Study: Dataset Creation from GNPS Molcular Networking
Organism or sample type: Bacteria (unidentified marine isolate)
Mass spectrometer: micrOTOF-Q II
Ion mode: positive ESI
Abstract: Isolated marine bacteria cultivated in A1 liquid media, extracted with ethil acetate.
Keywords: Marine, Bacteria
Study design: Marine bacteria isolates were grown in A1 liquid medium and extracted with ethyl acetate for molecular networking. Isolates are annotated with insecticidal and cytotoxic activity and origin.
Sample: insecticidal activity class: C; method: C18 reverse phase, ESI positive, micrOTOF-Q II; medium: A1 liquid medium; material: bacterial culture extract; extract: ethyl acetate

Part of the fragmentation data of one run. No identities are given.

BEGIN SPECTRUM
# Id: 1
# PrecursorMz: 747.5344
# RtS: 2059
#mz;rel_int
133.089;228
134.089;205
265.161;474
295.704;302
305.236;187
307.256;187
315.312;190
331.283;183
337.256;246
338.345;190
341.348;672
342.344;395
354.205;243
365.302;194
371.228;362
377.799;407
380.794;183
385.367;604
400.312;202
531.398;202
596.479;198
614.355;194
617.430;522
618.407;220
695.043;190
728.573;269
729.543;511
730.544;302
731.518;205
739.039;411
739.503;679
740.018;187
740.521;306
744.568;295
745.561;1000
END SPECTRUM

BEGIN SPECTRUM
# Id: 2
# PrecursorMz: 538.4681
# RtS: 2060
#mz;rel_int
111.114;35
131.106;87
257.251;29
285.279;296
286.281;49
315.288;680
316.292;104
329.307;74
373.336;72
391.348;28
431.369;44
521.438;31
538.467;1000
END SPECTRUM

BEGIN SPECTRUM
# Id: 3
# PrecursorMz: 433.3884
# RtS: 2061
#mz;rel_int
105.992;345
110.053;1000
117.084;276
203.075;195
299.297;379
306.222;172
317.183;598
320.284;368
323.241;218
335.093;184
345.292;391
359.206;333
375.284;253
389.298;345
396.326;552
397.382;345
417.224;379
431.288;345
431.473;552
END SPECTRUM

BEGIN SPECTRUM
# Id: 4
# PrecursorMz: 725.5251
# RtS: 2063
#mz;rel_int
95.079;57
117.089;98
133.088;164
276.155;101
280.260;68
295.700;56
298.168;63
301.280;121
309.191;51
327.199;70
330.238;49
331.206;50
333.192;73
341.338;170
343.751;55
357.335;61
358.763;50
371.232;75
377.215;86
377.788;177
385.374;152
402.785;60
421.232;69
439.213;47
469.385;51
513.379;68
667.534;51
685.432;234
686.443;169
711.578;85
717.025;180
717.502;140
717.997;164
722.510;85
723.523;207
725.535;1000
END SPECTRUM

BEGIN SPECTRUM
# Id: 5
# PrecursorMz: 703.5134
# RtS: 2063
#mz;rel_int
121.062;210
133.084;261
265.221;121
273.226;125
274.184;113
297.296;155
302.211;145
309.183;129
327.065;115
341.344;426
342.340;156
358.265;155
371.219;176
377.811;147
378.800;115
385.370;184
388.246;121
393.320;147
439.207;390
447.251;155
491.411;123
495.260;222
503.304;139
540.453;517
559.383;543
560.385;147
569.318;117
573.401;858
574.415;263
607.390;143
663.453;1000
664.454;206
685.522;457
686.508;366
695.537;115
701.531;248
END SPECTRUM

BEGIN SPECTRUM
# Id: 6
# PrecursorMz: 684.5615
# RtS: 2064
#mz;rel_int
111.110;23
117.065;21
135.087;18
262.209;25
274.184;22
294.245;18
300.172;18
301.271;66
302.289;23
310.303;21
327.077;21
341.336;20
345.284;24
355.098;19
376.332;23
403.325;18
404.344;31
405.120;24
422.341;22
440.199;35
462.387;41
497.282;38
533.442;25
603.452;21
605.092;23
612.068;19
631.380;24
664.470;19
665.470;33
667.530;31
671.484;21
679.366;19
680.464;18
681.185;19
682.535;52
684.561;1000
END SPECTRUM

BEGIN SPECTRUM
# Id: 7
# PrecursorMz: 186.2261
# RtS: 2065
#mz;rel_int
99.961;333
116.966;1000
117.981;437
126.963;373
127.033;135
130.159;302
END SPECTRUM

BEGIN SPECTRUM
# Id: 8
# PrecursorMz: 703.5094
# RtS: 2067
#mz;rel_int
107.082;245
133.086;1000
254.148;263
261.214;266
265.167;546
284.864;218
297.318;253
333.771;234
341.331;352
353.220;215
377.808;400
380.285;223
385.363;854
397.252;374
399.803;245
415.257;247
439.200;478
441.268;220
485.321;215
495.259;309
540.464;382
559.387;666
560.380;306
568.848;263
573.392;521
574.377;226
649.526;250
663.444;478
685.525;753
686.524;304
695.001;317
695.492;688
695.986;215
696.432;384
700.557;379
701.513;500
END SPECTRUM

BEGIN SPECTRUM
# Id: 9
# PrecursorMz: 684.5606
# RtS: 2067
#mz;rel_int
101.089;11
112.151;9
117.095;21
125.099;10
133.079;16
264.196;10
289.146;16
298.325;9
301.267;48
309.197;19
310.199;14
320.219;12
341.341;11
343.344;11
345.290;19
349.381;10
353.213;15
358.755;10
361.218;14
363.306;29
369.243;11
385.361;23
386.365;12
403.341;31
427.288;10
461.375;16
520.439;13
543.358;17
664.453;13
667.543;20
667.768;10
668.553;21
673.491;20
681.996;19
682.527;12
684.556;1000
END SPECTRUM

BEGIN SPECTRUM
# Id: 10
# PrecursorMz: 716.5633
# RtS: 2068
#mz;rel_int
91.051;60
121.066;32
147.086;29
255.227;54
262.122;31
268.211;29
273.190;31
283.268;82
291.235;35
294.221;37
309.182;50
320.264;34
323.207;64
353.227;41
366.239;29
377.798;31
381.321;38
382.250;32
388.280;32
411.306;34
417.382;36
425.334;31
447.261;39
503.305;28
520.039;28
551.349;62
569.379;42
573.410;272
574.390;178
575.418;40
676.288;29
699.533;265
700.541;174
713.996;50
714.537;112
716.564;1000
END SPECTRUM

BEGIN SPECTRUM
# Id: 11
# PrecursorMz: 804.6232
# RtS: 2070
#mz;rel_int
107.077;82
123.076;58
133.079;89
176.117;77
259.164;84
275.233;145
279.149;56
283.256;65
291.129;48
303.167;58
323.737;81
325.702;68
336.770;90
337.283;77
341.360;53
367.235;73
377.216;89
389.252;66
402.793;60
417.365;165
427.383;53
441.289;56
447.293;92
472.830;63
506.324;58
549.534;65
661.436;97
661.585;53
662.467;65
667.441;52
787.640;65
787.780;55
788.586;147
789.612;56
793.567;61
804.619;1000
END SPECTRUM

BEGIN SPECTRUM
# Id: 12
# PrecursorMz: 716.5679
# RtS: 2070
#mz;rel_int
101.055;28
117.076;35
121.063;37
275.234;42
283.168;30
283.270;59
289.270;27
292.226;38
305.211;31
319.751;29
342.398;26
353.207;37
355.270;34
388.255;32
389.744;29
400.262;25
417.230;28
417.385;70
430.811;33
445.385;27
447.291;34
486.341;33
523.338;27
556.465;31
573.400;311
574.417;86
656.520;42
673.313;27
696.570;30
699.540;344
700.540;136
701.542;29
713.565;29
714.546;59
714.966;36
716.564;1000
END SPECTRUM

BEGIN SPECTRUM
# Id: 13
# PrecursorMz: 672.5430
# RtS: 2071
#mz;rel_int
119.050;71
121.063;87
271.158;59
276.202;43
278.730;51
311.193;49
317.231;74
327.185;55
336.264;44
347.431;53
366.272;42
379.288;45
389.262;42
403.240;170
417.399;70
418.251;45
423.288;62
426.360;45
459.274;98
460.282;49
462.220;49
465.966;47
471.104;63
529.374;1000
530.371;515
531.388;77
557.386;43
593.556;43
632.578;45
638.446;43
653.507;78
655.510;596
655.707;49
656.520;168
670.525;244
672.541;712
END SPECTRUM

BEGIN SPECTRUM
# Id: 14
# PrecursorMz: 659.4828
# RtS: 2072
#mz;rel_int
109.097;232
131.067;239
133.085;855
265.160;226
283.287;310
297.318;209
309.196;252
328.199;209
336.251;222
341.341;758
371.233;333
380.285;344
385.361;838
397.239;444
397.407;259
403.225;512
459.289;475
505.291;269
515.351;734
516.353;468
529.365;1000
530.383;266
575.458;256
591.549;219
621.567;209
638.608;327
641.480;455
642.498;384
656.516;310
657.495;273
657.579;239
END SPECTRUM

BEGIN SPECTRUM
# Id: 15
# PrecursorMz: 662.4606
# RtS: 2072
#mz;rel_int
97.094;217
111.113;258
117.085;324
131.094;204
133.079;191
279.180;268
289.158;271
295.247;207
295.720;221
314.250;385
314.745;191
324.750;211
327.205;281
341.341;298
342.350;281
343.335;217
345.246;194
358.257;385
377.225;271
385.361;1000
399.796;194
421.257;378
515.369;221
525.300;221
527.304;244
565.278;244
569.295;187
613.339;264
650.707;211
659.535;371
660.468;191
662.454;378
END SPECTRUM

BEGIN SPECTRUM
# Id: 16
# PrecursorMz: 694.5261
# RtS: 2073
#mz;rel_int
115.078;321
117.093;539
262.115;262
265.197;339
283.282;217
291.222;312
291.714;407
300.191;249
300.740;258
302.207;258
309.273;914
328.746;299
329.192;344
331.210;389
350.789;222
366.760;217
367.271;344
371.233;276
374.760;231
386.782;271
389.255;896
405.340;303
439.428;226
447.296;973
498.358;357
505.332;1000
506.363;267
562.377;226
563.370;692
619.553;235
620.389;226
621.410;561
691.505;819
691.953;348
692.502;697
692.942;317
END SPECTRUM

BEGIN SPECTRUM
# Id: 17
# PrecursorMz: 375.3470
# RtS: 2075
#mz;rel_int
98.093;979
110.063;448
123.127;531
130.158;375
261.255;188
304.192;260
333.008;52
357.974;219
373.232;667
373.704;135
375.342;1000
END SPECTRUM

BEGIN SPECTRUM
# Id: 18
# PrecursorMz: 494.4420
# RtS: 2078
#mz;rel_int
97.099;107
111.116;186
117.092;47
130.059;58
133.078;46
135.097;71
285.278;183
329.304;1000
330.306;178
347.317;72
387.343;337
388.355;68
477.416;46
494.438;466
END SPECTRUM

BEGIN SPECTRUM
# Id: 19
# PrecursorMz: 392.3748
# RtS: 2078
#mz;rel_int
95.080;83
97.107;122
111.112;156
113.137;161
114.140;102
117.109;141
127.142;100
131.102;120
175.167;46
262.140;63
284.743;41
285.276;1000
285.810;46
286.142;41
286.281;200
342.990;41
343.148;49
353.304;107
359.168;115
373.298;56
375.125;61
375.342;261
375.700;41
377.453;63
377.686;51
390.300;120
390.388;73
END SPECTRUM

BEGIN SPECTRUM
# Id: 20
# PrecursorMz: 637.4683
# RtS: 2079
#mz;rel_int
97.092;217
133.082;364
254.137;241
274.177;217
283.170;285
289.246;217
292.219;403
295.682;403
297.303;221
309.180;332
341.344;834
342.344;312
353.207;328
377.228;281
377.806;257
380.275;253
385.370;577
397.251;257
421.252;328
474.289;249
546.355;324
547.333;281
623.528;451
629.435;225
634.463;1000
635.452;688
END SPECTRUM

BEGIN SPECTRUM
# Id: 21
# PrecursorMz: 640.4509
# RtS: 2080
#mz;rel_int
89.059;660
117.090;314
133.087;959
273.164;304
283.173;340
283.267;330
295.690;469
297.326;366
301.283;712
309.175;412
311.294;340
341.339;371
353.211;479
355.243;314
357.296;335
358.770;314
377.215;366
385.358;1000
387.370;345
397.252;397
419.251;345
421.238;382
427.310;521
441.265;340
467.371;304
493.258;309
529.343;325
613.327;397
623.505;593
629.466;634
638.518;835
END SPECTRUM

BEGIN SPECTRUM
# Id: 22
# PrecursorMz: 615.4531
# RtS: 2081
#mz;rel_int
117.082;241
133.080;1000
147.098;236
177.112;259
292.230;523
308.285;332
309.192;318
311.838;268
320.178;532
336.255;254
341.339;473
385.375;609
415.259;454
421.230;314
441.260;268
461.284;254
471.308;432
491.443;364
503.307;423
547.339;282
548.327;300
564.338;254
591.357;714
596.504;341
600.505;309
613.462;936
END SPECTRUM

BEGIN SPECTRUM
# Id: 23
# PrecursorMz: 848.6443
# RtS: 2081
#mz;rel_int
117.115;207
273.216;273
280.696;217
290.267;136
290.345;177
292.213;399
300.101;187
300.727;273
310.722;217
311.208;293
322.281;202
341.205;288
350.289;273
393.887;141
394.260;136
397.234;222
397.333;146
412.269;212
418.377;369
419.209;182
424.335;207
433.289;167
473.204;167
476.108;192
505.329;157
506.439;197
555.374;252
561.348;187
606.396;177
638.395;157
706.493;308
804.514;151
832.608;1000
833.631;444
843.962;141
848.638;550
END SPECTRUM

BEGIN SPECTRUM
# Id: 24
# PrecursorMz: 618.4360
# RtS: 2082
#mz;rel_int
133.084;544
135.085;204
276.166;347
297.319;432
358.266;381
377.222;442
385.377;412
386.359;292
389.240;224
421.234;282
429.407;218
460.280;224
472.324;221
485.329;190
503.303;296
543.400;204
552.873;190
569.308;187
591.360;279
613.349;350
615.451;891
616.436;1000
END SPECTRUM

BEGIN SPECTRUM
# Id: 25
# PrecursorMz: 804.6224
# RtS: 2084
#mz;rel_int
89.050;31
103.047;30
105.063;33
107.051;31
108.047;59
119.080;32
255.168;29
284.197;37
292.721;73
298.200;40
309.161;37
317.223;73
324.312;35
331.167;32
370.367;35
397.317;32
412.257;37
417.376;35
447.276;30
495.950;32
496.852;31
506.494;37
567.258;30
575.498;31
655.527;31
661.441;237
662.456;143
663.424;54
675.403;30
715.361;31
787.582;185
788.595;189
789.609;45
790.579;35
802.499;32
804.618;1000
END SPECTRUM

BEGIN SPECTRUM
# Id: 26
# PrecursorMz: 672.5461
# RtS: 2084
#mz;rel_int
291.225;70
335.250;75
403.223;115
404.236;61
405.246;45
485.343;54
529.375;1000
530.376;423
531.377;68
543.406;43
547.369;41
655.511;559
656.518;178
657.530;45
END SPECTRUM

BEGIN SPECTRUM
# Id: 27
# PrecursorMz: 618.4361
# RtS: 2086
#mz;rel_int
102.126;368
117.096;382
152.018;708
254.145;438
254.291;382
272.196;403
276.148;743
283.170;424
289.152;590
294.173;403
295.241;424
297.300;368
298.159;368
333.184;937
341.344;819
353.218;326
358.272;590
375.198;507
377.218;333
385.366;771
393.210;347
421.249;674
441.332;347
507.285;590
515.359;569
569.312;486
599.423;472
607.438;521
611.314;326
615.485;368
615.947;326
616.466;1000
618.443;479
END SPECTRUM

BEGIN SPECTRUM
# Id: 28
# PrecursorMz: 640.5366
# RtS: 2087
#mz;rel_int
133.085;28
296.196;14
301.274;285
302.163;14
302.277;61
309.221;16
311.307;14
319.286;21
320.279;22
341.338;13
342.340;13
355.217;15
359.315;106
360.314;13
417.368;37
435.354;12
459.293;18
622.614;16
623.535;18
637.446;22
638.507;34
640.533;1000
END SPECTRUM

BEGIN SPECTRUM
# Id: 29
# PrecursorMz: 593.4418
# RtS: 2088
#mz;rel_int
118.086;139
133.084;454
265.161;247
291.185;119
292.721;112
297.286;135
309.330;164
310.310;135
327.332;139
341.337;414
353.226;342
375.201;146
377.225;317
381.342;128
385.361;312
397.256;214
412.347;112
430.294;119
450.289;115
451.773;126
463.262;173
481.277;160
491.497;155
535.453;115
579.476;245
587.411;121
590.451;472
591.442;1000
END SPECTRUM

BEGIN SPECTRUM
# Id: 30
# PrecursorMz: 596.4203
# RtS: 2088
#mz;rel_int
111.111;609
133.082;1000
254.137;391
269.236;377
271.268;449
281.337;348
283.191;435
297.299;536
309.999;377
310.310;558
311.337;333
327.186;551
333.186;630
336.261;616
341.328;884
349.183;384
353.204;565
377.213;1000
385.346;529
421.255;398
424.834;348
427.292;435
462.313;370
525.281;572
564.344;333
570.304;572
579.479;797
580.470;522
581.256;362
582.507;384
587.902;326
594.496;630
END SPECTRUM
